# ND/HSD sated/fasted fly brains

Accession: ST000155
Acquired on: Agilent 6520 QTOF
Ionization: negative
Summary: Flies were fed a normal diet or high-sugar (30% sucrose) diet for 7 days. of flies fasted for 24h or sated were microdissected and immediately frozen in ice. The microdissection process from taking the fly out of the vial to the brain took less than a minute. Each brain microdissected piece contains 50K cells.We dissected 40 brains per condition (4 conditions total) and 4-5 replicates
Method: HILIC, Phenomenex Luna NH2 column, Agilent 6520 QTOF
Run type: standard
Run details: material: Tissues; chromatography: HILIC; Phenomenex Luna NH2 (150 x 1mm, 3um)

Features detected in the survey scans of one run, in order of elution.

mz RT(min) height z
336.906 12.70 5.9e2 -
326.848 12.70 5.2e2 -
230.919 12.72 8.8e2 -
158.950 12.72 7.6e2 -
253.021 12.73 5.5e2 -
292.894 12.77 1.4e3 -
214.929 12.77 8.9e2 -
186.971 12.77 5.2e2 -
174.952 12.78 1.4e3 -
283.264 12.78 1.2e3 -
140.936 12.78 6.8e2 -
285.046 12.78 5.8e2 -
222.927 12.78 5.8e2 -
181.003 12.80 6.5e2 -
208.068 12.82 7.2e2 -
352.863 12.82 6.7e2 -
244.904 12.83 7.7e2 -
216.923 12.83 6.0e2 -
199.170 12.88 6.7e2 -
370.863 12.90 6.0e2 -
276.939 12.93 5.1e2 -
292.895 12.97 1.3e3 -
310.890 12.98 1.2e3 -
208.071 12.98 8.6e2 -
192.954 12.98 6.0e2 -
227.200 13.02 6.1e2 -
310.894 13.03 1.2e3 -
254.905 13.03 8.3e2 -
258.924 13.05 5.1e2 -
214.925 13.07 7.6e2 -
208.067 13.07 7.0e2 -
228.928 13.07 6.0e2 -
174.059 13.07 5.0e2 -
115.075 13.10 7.4e2 -
325.021 13.10 6.7e2 -
253.019 13.10 6.2e2 -
216.921 13.10 5.2e2 -
233.044 13.12 9.6e2 -
233.924 13.13 1.2e3 -
283.263 13.13 1.0e3 -
